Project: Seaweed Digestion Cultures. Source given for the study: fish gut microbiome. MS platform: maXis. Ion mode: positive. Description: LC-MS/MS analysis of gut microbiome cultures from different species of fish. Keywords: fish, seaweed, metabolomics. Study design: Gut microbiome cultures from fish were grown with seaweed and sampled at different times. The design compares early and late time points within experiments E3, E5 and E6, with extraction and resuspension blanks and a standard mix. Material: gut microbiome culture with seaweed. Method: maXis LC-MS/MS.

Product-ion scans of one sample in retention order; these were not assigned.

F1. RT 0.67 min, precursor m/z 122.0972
mz <- c(105.071, 103.055, 77.040, 79.056, 105.045, 106.073, 95.049, 104.058, 78.043, 80.058)
I <- c(100, 88, 71, 61, 50, 20, 13, 9, 8, 5)

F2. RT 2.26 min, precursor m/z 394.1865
mz <- c(244.215, 236.069, 394.184, 168.007, 114.103, 238.068, 149.994, 156.114, 227.186, 180.005, 131.132, 237.071, 202.194, 218.061)
I <- c(100, 78, 53, 45, 41, 19, 19, 15, 15, 9, 8, 7, 6, 6)

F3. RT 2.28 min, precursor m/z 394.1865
mz <- c(244.213, 236.070, 394.185, 114.103, 168.007, 238.067, 149.997, 86.098, 170.004, 131.129, 245.216, 156.114, 227.189, 151.993)
I <- c(100, 79, 48, 44, 33, 22, 13, 13, 12, 9, 9, 8, 8, 7)

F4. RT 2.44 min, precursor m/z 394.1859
mz <- c(244.214, 236.069, 114.104, 394.185, 168.006, 238.067, 86.098, 156.114, 227.187, 245.218, 131.128, 237.072, 149.995, 300.202)
I <- c(100, 94, 54, 51, 33, 23, 19, 18, 12, 11, 11, 10, 10, 10)

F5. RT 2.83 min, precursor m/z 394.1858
mz <- c(244.214, 236.069, 394.185, 114.103, 168.006, 156.114, 238.066, 245.217, 227.187, 86.098, 190.064, 122.001, 149.996, 170.004)
I <- c(100, 38, 34, 28, 16, 12, 12, 11, 10, 9, 9, 5, 5, 5)

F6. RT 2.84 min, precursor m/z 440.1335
mz <- c(244.214, 280.018, 438.134, 114.103, 440.130, 282.015, 245.217, 156.112, 227.188, 213.954, 211.956, 86.099, 266.199, 167.949)
I <- c(100, 23, 22, 21, 18, 18, 15, 13, 12, 9, 8, 8, 8, 6)

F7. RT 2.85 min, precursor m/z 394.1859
mz <- c(244.214, 236.069, 114.103, 394.187, 168.006, 156.114, 190.064, 227.187, 86.098, 238.067, 245.217, 122.001, 149.996, 162.069)
I <- c(100, 46, 35, 35, 18, 13, 12, 12, 12, 11, 11, 9, 6, 5)

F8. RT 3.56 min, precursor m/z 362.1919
mz <- c(362.190, 245.071, 305.101)
I <- c(100, 29, 25)

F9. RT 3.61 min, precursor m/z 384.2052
mz <- c(384.204, 133.085, 89.064, 229.079, 177.114, 123.045)
I <- c(100, 12, 11, 11, 10, 10)

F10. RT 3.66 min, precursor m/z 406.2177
mz <- c(406.219, 133.086, 177.110, 89.061, 144.078, 112.087, 241.088)
I <- c(100, 31, 18, 16, 10, 9, 9)

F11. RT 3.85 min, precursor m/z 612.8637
mz <- c(284.198, 328.115, 199.181, 227.176, 86.098, 441.202, 369.285, 413.205, 285.199, 329.119, 388.257, 258.145, 143.119, 275.173)
I <- c(100, 94, 85, 72, 46, 36, 35, 28, 22, 18, 17, 16, 15, 14)

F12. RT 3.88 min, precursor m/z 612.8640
mz <- c(199.181, 284.198, 328.115, 227.176, 441.198, 86.098, 413.204, 369.288, 143.119, 285.200, 258.146, 442.203, 275.172, 388.255)
I <- c(100, 93, 83, 65, 51, 51, 37, 23, 20, 18, 15, 14, 13, 13)

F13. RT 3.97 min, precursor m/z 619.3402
mz <- c(540.006, 477.989, 558.016, 475.994, 393.971, 455.987, 415.974, 413.976, 351.960, 331.954, 619.337, 289.943, 541.009, 457.987)
I <- c(100, 36, 30, 19, 19, 15, 11, 10, 8, 7, 6, 6, 6, 5)

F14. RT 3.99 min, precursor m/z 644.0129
mz <- c(641.853, 641.355, 642.353, 644.010)
I <- c(100, 99, 43, 8)

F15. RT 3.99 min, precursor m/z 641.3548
mz <- c(641.355, 525.288, 89.061, 638.366, 639.348, 177.109, 133.085, 569.321, 481.265, 393.218, 613.337, 144.078, 570.326, 221.149)
I <- c(100, 7, 6, 5, 5, 5, 5, 4, 4, 4, 4, 3, 3, 3)

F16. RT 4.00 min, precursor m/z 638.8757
mz <- c(177.113, 133.084, 89.063, 613.334, 164.068)
I <- c(100, 95, 57, 47, 39)

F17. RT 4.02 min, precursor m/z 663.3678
mz <- c(663.365, 546.249, 547.249, 89.061, 548.250, 481.253, 537.284, 133.086, 660.354, 525.295, 622.029, 613.344, 449.247, 660.863)
I <- c(100, 24, 13, 6, 6, 5, 5, 5, 5, 4, 4, 4, 3, 3)

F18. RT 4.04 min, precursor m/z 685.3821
mz <- c(685.380, 133.087, 89.062, 622.022, 481.264, 682.867, 569.322, 537.299, 682.364, 581.318, 177.114, 613.326, 525.292, 437.237)
I <- c(100, 11, 6, 5, 4, 4, 4, 4, 4, 3, 3, 3, 3, 2)

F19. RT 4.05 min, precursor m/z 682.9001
mz <- c(133.088, 622.030, 145.083, 177.114, 493.263, 89.061, 166.095, 613.344, 525.287, 437.240)
I <- c(100, 100, 58, 56, 54, 50, 50, 46, 39, 35)

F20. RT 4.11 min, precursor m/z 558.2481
mz <- c(558.248, 540.250, 556.223, 522.229, 80.948, 169.085, 504.210)
I <- c(100, 5, 3, 3, 3, 3, 3)

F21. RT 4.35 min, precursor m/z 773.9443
mz <- c(462.268, 463.271, 480.278, 337.253, 498.288, 464.269, 481.281, 338.257, 319.243, 499.293, 516.299)
I <- c(100, 31, 28, 24, 14, 9, 9, 7, 6, 5, 5)

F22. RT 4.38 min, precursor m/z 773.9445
mz <- c(462.268, 463.272, 337.254, 480.278, 498.290, 338.256, 464.270, 481.281, 319.245, 516.303)
I <- c(100, 26, 26, 22, 12, 7, 7, 6, 5, 4)

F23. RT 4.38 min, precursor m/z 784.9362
mz <- c(462.267, 538.281, 520.267, 337.254, 463.274, 480.278, 502.260, 521.276, 539.278, 413.266, 464.272, 148.004, 484.244, 395.259)
I <- c(100, 81, 40, 40, 37, 21, 20, 17, 16, 14, 13, 12, 11, 10)

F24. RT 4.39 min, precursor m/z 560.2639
mz <- c(560.262, 558.242, 337.253, 557.245, 506.228, 524.239, 555.254, 338.256, 507.234, 525.246, 540.231, 554.242, 504.269, 265.107)
I <- c(100, 5, 3, 2, 2, 2, 1, 1, 1, 1, 1, 1, 1, 1)

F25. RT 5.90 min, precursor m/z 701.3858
mz <- c(701.386, 621.417, 559.374, 543.211, 622.435, 411.142, 699.359, 623.426, 595.318, 683.358, 644.022)
I <- c(100, 29, 7, 6, 5, 4, 4, 4, 3, 3, 3)

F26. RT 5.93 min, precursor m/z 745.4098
mz <- c(745.413, 665.443, 727.397, 666.450, 197.082, 603.406, 309.131, 728.414, 179.066, 196.868, 379.187, 343.137)
I <- c(100, 20, 9, 5, 4, 4, 4, 4, 4, 4, 3, 3)

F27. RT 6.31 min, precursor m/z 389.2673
mz <- c(389.266, 371.262, 147.116)
I <- c(100, 14, 4)

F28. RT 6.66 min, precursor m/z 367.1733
mz <- c(365.268, 347.258, 348.264, 195.098, 237.112, 133.101, 82.945, 179.105, 309.133, 222.081, 135.082, 209.082)
I <- c(100, 28, 10, 6, 6, 6, 6, 6, 5, 5, 5, 5)

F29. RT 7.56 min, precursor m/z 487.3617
mz <- c(487.360, 375.172, 319.110, 263.049, 320.115, 376.176, 431.232, 209.076, 123.042, 138.909, 80.948, 264.050, 128.956, 223.090)
I <- c(100, 17, 16, 8, 3, 3, 2, 2, 2, 2, 1, 1, 1, 1)

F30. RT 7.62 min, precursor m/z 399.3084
mz <- c(399.309, 164.921, 123.042, 209.085, 179.067, 139.075, 379.322, 80.949, 95.087, 121.100, 149.097, 137.058)
I <- c(100, 13, 8, 6, 6, 5, 4, 4, 4, 4, 4, 4)

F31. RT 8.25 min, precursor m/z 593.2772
mz <- c(593.276, 533.254, 534.256, 460.221, 323.144, 237.112, 461.246, 251.124, 163.077, 223.097, 181.084, 123.042, 459.219, 165.054)
I <- c(100, 21, 11, 3, 3, 3, 3, 3, 2, 2, 2, 2, 2, 2)

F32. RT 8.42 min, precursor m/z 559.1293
mz <- c(559.132, 237.109, 123.041, 223.065, 357.073, 179.071, 137.059, 557.423, 226.952, 375.215, 239.129, 355.064, 271.117, 279.158)
I <- c(100, 2, 2, 2, 2, 1, 1, 1, 1, 1, 1, 1, 1, 1)

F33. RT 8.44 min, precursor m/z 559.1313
mz <- c(559.132, 179.106, 311.146, 197.077, 123.042, 137.061, 209.079, 287.008, 164.925, 557.430, 216.922, 107.966, 556.267, 123.081)
I <- c(100, 3, 3, 3, 2, 2, 2, 2, 2, 2, 2, 1, 1, 1)

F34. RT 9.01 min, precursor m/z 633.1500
mz <- c(633.149, 357.072, 355.070, 181.084, 223.062, 226.949, 179.072, 631.469, 271.116, 251.127, 356.069, 267.123, 121.062, 631.346)
I <- c(100, 2, 2, 1, 1, 1, 1, 1, 1, 1, 1, 1, 1, 1)

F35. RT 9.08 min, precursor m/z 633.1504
mz <- c(633.151, 123.042, 226.952, 631.471, 309.130, 150.067, 209.082, 165.090, 237.114, 137.060, 275.131, 135.079, 191.076, 229.069)
I <- c(100, 16, 14, 9, 9, 8, 7, 7, 7, 7, 7, 6, 6, 6)

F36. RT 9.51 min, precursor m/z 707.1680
mz <- c(707.168, 223.096, 123.042, 226.952, 249.110, 705.501, 216.922, 197.079, 200.952, 137.060, 705.371, 357.069, 193.084, 271.118)
I <- c(100, 1, 1, 1, 1, 1, 1, 1, 1, 1, 1, 1, 1, 1)

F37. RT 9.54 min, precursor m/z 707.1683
mz <- c(707.168, 197.081, 237.113, 181.085, 216.924, 293.139, 295.152, 251.128, 253.105, 221.118, 226.951, 353.152, 309.163, 703.581)
I <- c(100, 12, 12, 9, 9, 8, 8, 7, 7, 7, 6, 6, 6, 6)

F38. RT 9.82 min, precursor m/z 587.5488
mz <- c(587.549, 585.483, 123.043, 237.112, 223.096, 193.084, 209.078, 197.078, 529.461, 295.154, 251.127, 184.892, 216.926, 251.087)
I <- c(100, 10, 5, 4, 3, 3, 3, 3, 3, 3, 2, 2, 2, 2)

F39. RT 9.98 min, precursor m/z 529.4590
mz <- c(529.459, 527.446, 123.043, 197.080, 200.952, 209.079, 195.100, 267.119, 216.924, 283.116, 90.979, 251.090, 181.083, 279.121)
I <- c(100, 13, 6, 4, 3, 3, 2, 2, 2, 2, 2, 2, 2, 2)

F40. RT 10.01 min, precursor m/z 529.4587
mz <- c(529.461, 123.042, 209.079, 137.058, 179.067, 267.120, 251.125, 527.449, 181.082, 197.078, 325.129, 216.925, 200.951, 193.087)
I <- c(100, 23, 17, 13, 13, 12, 11, 11, 9, 7, 7, 7, 7, 7)

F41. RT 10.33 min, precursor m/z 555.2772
mz <- c(123.043, 237.110, 181.084, 137.057, 553.281, 179.070, 226.952, 295.149, 193.084, 209.078, 251.126, 235.130, 555.282, 311.144)
I <- c(100, 78, 70, 63, 59, 57, 50, 44, 42, 41, 41, 40, 39, 38)

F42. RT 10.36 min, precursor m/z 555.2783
mz <- c(123.042, 237.110, 181.085, 251.129, 295.150, 552.635, 197.077, 553.279, 226.951, 193.082, 195.101, 179.066, 137.057, 555.272)
I <- c(100, 71, 57, 47, 44, 42, 40, 40, 37, 37, 37, 34, 29, 28)

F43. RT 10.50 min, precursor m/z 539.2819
mz <- c(123.042, 237.111, 181.084, 537.260, 295.149, 311.295, 251.127, 193.085, 179.068, 163.074, 351.178, 539.282, 137.058, 200.953)
I <- c(100, 50, 38, 33, 28, 28, 27, 26, 26, 26, 25, 24, 24, 23)

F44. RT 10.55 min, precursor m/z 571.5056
mz <- c(571.507, 123.042, 569.489, 137.058, 181.085, 237.113, 267.120, 309.167, 197.078, 323.147, 569.333, 223.096, 251.126, 124.046)
I <- c(100, 30, 24, 20, 16, 13, 10, 10, 9, 9, 9, 9, 9, 8)

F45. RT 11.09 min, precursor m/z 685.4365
mz <- c(685.435, 226.952, 216.923, 683.629, 237.112, 123.041, 683.348, 137.059, 223.095, 90.978, 221.116, 211.095, 323.147, 179.068)
I <- c(100, 23, 21, 19, 13, 12, 10, 8, 8, 7, 7, 7, 7, 7)

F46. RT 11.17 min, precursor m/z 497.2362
mz <- c(158.965, 237.110, 226.951, 123.042, 90.978, 179.068, 193.083, 495.258, 295.152, 253.104, 181.084, 251.127, 221.117, 267.120)
I <- c(100, 71, 62, 60, 37, 36, 35, 35, 34, 31, 28, 27, 24, 24)

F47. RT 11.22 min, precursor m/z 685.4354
mz <- c(685.435, 683.593)
I <- c(100, 1)

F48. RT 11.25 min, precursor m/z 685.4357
mz <- c(685.435)
I <- c(100)

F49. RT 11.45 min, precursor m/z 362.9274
mz <- c(90.978, 158.965, 226.952, 237.111, 361.148, 361.235, 193.084, 223.092, 191.071, 361.269, 123.042, 305.136, 307.146, 305.171)
I <- c(100, 97, 36, 22, 19, 18, 18, 17, 16, 14, 14, 13, 13, 13)

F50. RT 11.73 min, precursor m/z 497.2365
mz <- c(158.965, 226.953, 90.978, 123.043, 237.111, 193.084, 181.085, 195.100, 179.069, 251.129, 497.238, 221.117, 495.250, 311.143)
I <- c(100, 44, 39, 37, 31, 28, 23, 21, 18, 18, 17, 15, 15, 14)

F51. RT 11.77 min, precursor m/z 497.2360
mz <- c(158.965, 226.952, 123.042, 90.978, 237.112, 179.068, 209.079, 251.124, 495.260, 181.083, 195.099, 137.058, 193.084, 235.132)
I <- c(100, 56, 46, 45, 35, 22, 21, 20, 19, 19, 17, 15, 13, 13)

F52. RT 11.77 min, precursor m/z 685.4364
mz <- c(685.436, 683.632, 226.951, 209.078, 123.043, 197.079, 216.923, 237.109, 323.147, 137.056, 179.068, 253.105, 221.116, 195.099)
I <- c(100, 14, 9, 6, 6, 6, 6, 6, 5, 5, 5, 5, 4, 4)

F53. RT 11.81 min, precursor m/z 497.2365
mz <- c(158.965, 226.952, 90.977, 123.043, 237.110, 251.127, 193.083, 209.078, 195.101, 179.068, 235.130, 495.250, 221.113, 163.074)
I <- c(100, 68, 54, 39, 25, 20, 18, 17, 17, 15, 15, 14, 12, 11)

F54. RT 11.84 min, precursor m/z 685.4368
mz <- c(685.437, 683.634, 226.953, 237.109, 137.057, 123.042, 181.084, 323.146, 197.078, 267.119, 295.156, 683.361, 158.967, 223.092)
I <- c(100, 25, 12, 10, 7, 7, 7, 6, 5, 5, 5, 4, 4, 4)

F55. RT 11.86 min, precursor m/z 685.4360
mz <- c(685.437, 683.632, 226.952, 123.042, 216.923, 197.078, 237.110, 181.085, 195.098, 193.084, 253.141, 179.068, 175.034, 209.081)
I <- c(100, 30, 14, 11, 8, 8, 7, 7, 7, 6, 5, 5, 4, 4)

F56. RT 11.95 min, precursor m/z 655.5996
mz <- c(655.599, 123.042, 226.953, 181.085, 158.964, 132.987, 295.155, 195.099, 237.109, 311.147, 211.094, 197.076, 137.058, 193.083)
I <- c(100, 21, 15, 13, 10, 10, 10, 9, 8, 8, 7, 7, 7, 6)

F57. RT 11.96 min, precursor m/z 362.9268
mz <- c(90.978, 158.965, 226.952, 237.109, 361.157, 307.151, 361.231, 179.067, 193.085, 361.271, 295.112, 307.117, 361.202, 275.166)
I <- c(100, 59, 51, 21, 19, 19, 18, 14, 12, 12, 9, 9, 9, 8)

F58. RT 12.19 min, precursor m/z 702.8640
mz <- c(226.952, 158.965, 362.927, 430.914, 294.940, 90.978)
I <- c(100, 21, 18, 7, 5, 5)
